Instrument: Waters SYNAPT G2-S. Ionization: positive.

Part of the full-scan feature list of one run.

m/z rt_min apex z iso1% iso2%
206.081 1.60 1.5e3 - - -
439.084 1.60 1.5e3 - - -
270.149 1.60 1.3e3 - - -
255.134 1.62 7.6e3 - - -
206.118 1.62 7.0e3 - - -
179.070 1.62 6.4e3 - - -
197.092 1.62 5.4e3 - - -
240.135 1.62 5.4e3 - - -
366.116 1.62 5.2e3 - - -
205.097 1.62 4.0e3 - - -
267.098 1.62 3.8e3 - - -
295.165 1.62 3.6e3 - - -
237.124 1.62 3.5e3 - - -
250.144 1.62 3.3e3 - - -
164.107 1.62 3.2e3 - - -
223.144 1.62 3.1e3 - - -
329.170 1.62 3.0e3 - - -
197.080 1.62 2.2e3 - - -
293.114 1.62 2.2e3 - - -
266.139 1.62 1.7e3 - - -
187.108 1.62 1.4e3 - - -
341.170 1.62 1.2e3 - - -
183.102 1.62 1.1e3 - - -
145.064 1.62 1.1e3 - - -
189.089 1.62 1.1e3 - - -
379.063 1.62 1.1e3 - - -
313.139 1.65 8.0e3 - - -
318.166 1.65 3.5e3 - - -
269.097 1.65 2.9e3 - - -
277.118 1.65 2.8e3 - - -
203.082 1.65 2.2e3 - - -
162.092 1.65 2.1e3 - - -
422.202 1.65 2.0e3 - - -
259.109 1.65 1.8e3 - - -
227.103 1.65 1.5e3 - - -
202.087 1.65 1.5e3 - - -
200.128 1.65 1.4e3 - - -
350.132 1.65 1.1e3 - - -
309.180 1.65 8.5e2 - - -
221.080 1.65 7.6e2 - - -
